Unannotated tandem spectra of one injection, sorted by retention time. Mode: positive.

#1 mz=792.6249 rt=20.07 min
strong (>30%): 184.0737
medium (5-30%): 104.1071 262.2534 478.3290
weak (<5%): 124.9999

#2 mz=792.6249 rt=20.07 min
strong (>30%): 478.3465 612.7126 651.5255 664.0910 734.5945 774.5938
medium (5-30%): 184.0933 262.1997 479.2731 630.6719 733.6613 756.6432 757.5738
weak (<5%): 526.4384 554.2856

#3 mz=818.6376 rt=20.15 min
strong (>30%): 184.0739 281.2481 283.2637
medium (5-30%): 253.2169 311.2953 478.3317 479.3328 504.3477

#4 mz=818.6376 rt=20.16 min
strong (>30%): 760.6511
medium (5-30%): 184.1416 281.2270 283.2222 311.3465 478.4518 504.3344 758.7654 759.6766 818.6475
weak (<5%): 253.1844 479.3311

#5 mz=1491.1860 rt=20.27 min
strong (>30%): 731.6103 760.6084 943.6699 944.6212
medium (5-30%): 732.5963 761.5781 774.6393

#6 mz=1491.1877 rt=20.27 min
strong (>30%): 731.6403 760.6394 943.6792
medium (5-30%): 774.6622

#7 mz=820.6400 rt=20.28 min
strong (>30%): 184.0233 762.6062 782.5771
medium (5-30%): 651.6483 761.6000 783.5830 803.6322

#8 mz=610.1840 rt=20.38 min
strong (>30%): 221.0849 285.0105 355.0707
medium (5-30%): 147.0660 149.0452 239.0957 266.9997 281.0519 299.0623 344.9775 400.9855 415.0377 418.9965
weak (<5%): 326.9667

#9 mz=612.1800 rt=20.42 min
strong (>30%): 221.0848 355.0706 356.0713 357.0686
medium (5-30%): 149.0452 222.0854 223.0813 239.0955 266.9993 281.0519 283.0484 285.0106 286.0107 287.0077 299.0626 301.0594 402.9838 417.0353

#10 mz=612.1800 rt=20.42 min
strong (>30%): 355.0866 356.0588 357.0818
medium (5-30%): 221.1601 373.0893 579.2369 595.2697

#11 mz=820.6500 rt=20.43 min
strong (>30%): 184.0737
medium (5-30%): 146.9821 198.0896 478.3319 504.3460 577.5209 599.5004 637.5190 798.5399
weak (<5%): 723.4941

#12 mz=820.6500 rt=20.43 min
strong (>30%): 761.6195 782.6509
medium (5-30%): 184.0608 504.3384 637.5754 762.6998 783.6750
weak (<5%): 760.6335 803.7147

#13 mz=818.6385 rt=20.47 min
strong (>30%): 504.3198 675.9886 677.2140 759.5659 760.5418
medium (5-30%): 184.0799 478.3802 505.3464 506.4016 507.3893 526.3336 527.3129 633.6894 665.5944 666.3738 678.1366 775.5870 788.7275

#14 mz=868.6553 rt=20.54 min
strong (>30%): 810.6329
medium (5-30%): 504.3644 808.6793 809.6349 832.5609
weak (<5%): 783.5853

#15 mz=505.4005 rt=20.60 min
strong (>30%): 447.2772 505.3969
medium (5-30%): 151.1346 319.7749 329.3319 445.3335 449.4341 469.2814 475.0031 475.8426 487.4369 488.4427 494.4099 496.8418 497.4925
weak (<5%): 428.4184 448.3178 455.0945

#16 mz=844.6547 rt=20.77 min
strong (>30%): 184.0741 283.2642 307.2643 502.3299
medium (5-30%): 119.9899 124.9212 146.9833 189.9854 293.0173 344.3732 380.0796 385.7552 459.7805 464.1664 504.3404 506.3604 532.7899 625.5145

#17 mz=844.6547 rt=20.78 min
strong (>30%): 283.2494 307.2788 502.2972 785.7170 786.6661 808.6389
medium (5-30%): 506.3925 661.4473 784.6343 809.7402 810.7018 826.7971 838.8492
weak (<5%): 311.3684 580.3387 762.5883 824.6110 826.0027

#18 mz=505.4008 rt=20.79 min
strong (>30%): 447.3337 487.4404
medium (5-30%): 412.8174 441.5253 445.2574 449.4360 461.1187 463.2050 488.3800 496.8490
weak (<5%): 139.1128 325.3018 402.4146 469.4822 474.8925

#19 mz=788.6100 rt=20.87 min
strong (>30%): 184.0292
medium (5-30%): 185.0338 186.0384

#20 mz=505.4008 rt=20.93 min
strong (>30%): 487.3024 488.2843 497.1203
medium (5-30%): 281.1009 379.0964 384.9734 417.4201 420.9728 424.8944 428.2883 429.3309 442.2718 445.3502 447.3437 449.0197 469.3565 470.4205 485.3697

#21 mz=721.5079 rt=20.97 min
strong (>30%): 184.1402 591.5136 597.6494 636.4869 661.3291 704.6609
medium (5-30%): 186.0923 355.0526 455.5052 515.4208 545.5571 575.6696 650.3757 663.4423 665.7329 676.3780 692.0297 703.5408

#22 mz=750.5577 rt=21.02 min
strong (>30%): 184.0737
medium (5-30%): 185.0773 186.0780

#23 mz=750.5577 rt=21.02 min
strong (>30%): 184.0334
medium (5-30%): 185.0432 625.6217 626.6386 663.6013

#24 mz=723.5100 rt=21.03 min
strong (>30%): 599.5402 663.4518 664.4515 705.5220 706.4891
medium (5-30%): 184.0996 662.3575 665.2850
weak (<5%): 185.1726 577.5344 638.0618

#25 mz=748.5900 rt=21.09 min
strong (>30%): 184.0138

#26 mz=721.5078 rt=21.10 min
strong (>30%): 184.0737 185.0774
medium (5-30%): 101.0840 142.0505 185.0474 186.0781 228.0407 263.7469 346.9687 468.4916 495.2391 561.2328 695.1788

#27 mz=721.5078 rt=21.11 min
strong (>30%): 184.0759 185.0958
medium (5-30%): 186.1458 539.8444 661.4440 663.6847 703.4990 704.7828
weak (<5%): 270.1803 597.5292 603.9731 698.8712

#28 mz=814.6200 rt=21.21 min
strong (>30%): 184.0743
medium (5-30%): 185.0434 186.0534

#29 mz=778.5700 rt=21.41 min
strong (>30%): 386.3000 390.3205 392.3265 393.3006 394.2844 760.6688
medium (5-30%): 385.3019 387.3090 389.3642
weak (<5%): 637.5641

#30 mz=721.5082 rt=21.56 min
strong (>30%): 184.0737
medium (5-30%): 185.0774

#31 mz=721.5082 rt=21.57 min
strong (>30%): 184.0477 661.5521 703.5905
medium (5-30%): 185.1488 255.1677 285.2013 405.1870 449.3630 591.3810 597.6816 636.2130 663.5430 668.9899 679.6350 685.5055 693.4457 702.5906 704.5419

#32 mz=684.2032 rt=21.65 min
strong (>30%): 221.0849 341.0186 355.0707 359.0294
medium (5-30%): 147.0660 149.0452 207.0329 223.0643 225.0434 239.0955 266.9995 281.0519 285.0105 299.0624 400.9855 429.0897 475.0046
weak (<5%): 418.9962

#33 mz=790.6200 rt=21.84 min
strong (>30%): 184.0634
medium (5-30%): 185.0404 186.0195 747.5234

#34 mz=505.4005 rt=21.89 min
strong (>30%): 163.0159 447.2872
medium (5-30%): 97.9518 119.9026 184.0742 339.1319 351.3646 445.2642 446.2758 470.5052

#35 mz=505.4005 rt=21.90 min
strong (>30%): 447.4257 487.4892
medium (5-30%): 253.0416 295.3018 365.0608 445.3578 446.3398 496.9168 497.5630
weak (<5%): 431.3531 474.7102 488.4567

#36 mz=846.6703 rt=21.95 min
strong (>30%): 283.2639 309.2796
medium (5-30%): 184.0736 281.2480 311.2949 504.3432 506.3606

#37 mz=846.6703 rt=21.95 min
strong (>30%): 283.2325 309.2820 788.6881
medium (5-30%): 311.3414 504.4330 506.3861 787.6114 810.7657 811.6828
weak (<5%): 281.3513 828.8552

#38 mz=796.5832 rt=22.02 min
strong (>30%): 184.0737 655.5675 796.5768
medium (5-30%): 95.0856 203.1801 341.3057
weak (<5%): 105.0698 109.1014 119.0857 267.2686 358.3119

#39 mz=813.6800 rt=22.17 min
strong (>30%): 184.0562
medium (5-30%): 185.0373 186.0424 795.6928 796.6413
weak (<5%): 754.5276

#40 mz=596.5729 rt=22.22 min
strong (>30%): 119.1175 140.1705 170.1904 204.2041 214.1036 261.9995 327.1949 417.1602 451.2914 578.1511

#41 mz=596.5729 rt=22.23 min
strong (>30%): 467.3878 523.3429 538.3490 578.6836 579.5175
medium (5-30%): 311.3457 319.2760 355.2219 387.3070 429.3402 509.2974 535.2309 536.2043 537.3795 539.1791 561.2931 577.8719 587.4212

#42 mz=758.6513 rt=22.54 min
strong (>30%): 283.2448 309.2668
medium (5-30%): 281.2582 311.2623 741.4795

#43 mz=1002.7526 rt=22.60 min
strong (>30%): 254.2484
medium (5-30%): 282.2804 983.7084 984.7071

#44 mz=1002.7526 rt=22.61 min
strong (>30%): 254.2592
medium (5-30%): 282.2343 651.5701 748.5034 749.6279 1002.7486

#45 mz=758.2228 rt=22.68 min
strong (>30%): 149.0453 221.0851 281.0521 299.0626 341.0189 355.0709 359.0298 415.0382
medium (5-30%): 147.0661 207.0330 225.0437 239.0958 283.2642 285.0107 309.2800 326.9669 344.9771 429.0902

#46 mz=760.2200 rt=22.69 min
strong (>30%): 149.0452 184.0738 221.0848 281.0519 282.0522 283.0491 299.0622 341.0186 342.0196 343.0162 355.0704 359.0296 415.0374 417.0357
medium (5-30%): 147.0660 225.0434 300.0628 416.0386

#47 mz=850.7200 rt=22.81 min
strong (>30%): 184.0738 283.2640 284.2672 311.2954 312.2988
medium (5-30%): 285.2701 313.3018

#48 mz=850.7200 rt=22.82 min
strong (>30%): 283.2766 284.2479 311.2945 312.2758
medium (5-30%): 184.0582 285.2443 313.2737

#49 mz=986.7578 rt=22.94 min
strong (>30%): 254.2482
medium (5-30%): 120.9662 282.2795 374.2070 635.5345 732.5067 733.5162 986.7692
weak (<5%): 375.2101 634.5255

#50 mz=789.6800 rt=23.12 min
strong (>30%): 184.0378
medium (5-30%): 185.0356 186.0469 771.7028

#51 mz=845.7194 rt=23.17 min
strong (>30%): 184.0737 789.3398
medium (5-30%): 104.1072 185.0773 208.8289 268.1310 425.1357 476.5305 571.4097 612.6131 732.2840 733.2722 788.3326
weak (<5%): 100.0469 166.1549 378.2172 512.3229 776.7882

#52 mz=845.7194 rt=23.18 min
strong (>30%): 789.3630 827.5883
medium (5-30%): 184.0006 571.6180 607.5159 630.5810 733.3974 745.0568 761.4846 785.6295 786.6907 787.6206 788.4196 790.3463 809.5684 816.3770 828.7697 836.2935

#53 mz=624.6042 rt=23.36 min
strong (>30%): 564.3794 566.4725 568.3461 606.4807
medium (5-30%): 282.1877 349.4296 368.2431 371.1815 384.1960 386.4250 428.3543 492.1061 511.2137 523.4886 524.9042 567.3326 588.4891 607.2269

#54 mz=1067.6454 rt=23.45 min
strong (>30%): 955.5197
medium (5-30%): 899.4579 1011.5838

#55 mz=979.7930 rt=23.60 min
strong (>30%): 725.6000 944.9611 961.8512
medium (5-30%): 325.3259 402.3199 691.6995 693.6255 697.5616 726.6267 791.6523 849.5593 876.5190 919.7069 921.6905 943.7931 950.1219 961.0174 962.7259

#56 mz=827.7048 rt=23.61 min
strong (>30%): 184.0121
medium (5-30%): 575.3668 767.6295 768.6285 809.7258

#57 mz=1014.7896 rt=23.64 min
strong (>30%): 120.9663 282.2797 374.2077
medium (5-30%): 95.0850 254.2500 310.3109 375.2114 402.2387 403.2408 491.2543 492.2553 634.5251 635.5317 662.5563 732.5058 733.5089 760.5358 761.5390

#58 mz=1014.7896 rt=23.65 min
strong (>30%): 282.2346 760.5842
medium (5-30%): 310.3806 374.2151 402.2572 635.5355 731.5127 732.5328 733.5993 759.5240 761.5561
weak (<5%): 375.2207 403.2223

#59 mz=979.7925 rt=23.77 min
strong (>30%): 574.4708 944.7147
medium (5-30%): 575.5370 643.2392 657.4890 665.8374 677.5942 679.5597 691.5530 791.5561 919.6482 920.6577 921.6583 934.1937 943.4263 960.7662 961.7534 962.5663

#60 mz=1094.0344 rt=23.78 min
strong (>30%): 189.7918 201.0550 212.0717 243.0957 301.0069 455.5259 675.8489 678.6425 749.4994 894.6993 1041.0385

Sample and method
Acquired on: LTQ Velos ETD
Run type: pooled QC
Method: lipidomics LC-MS/MS positive mode
Study: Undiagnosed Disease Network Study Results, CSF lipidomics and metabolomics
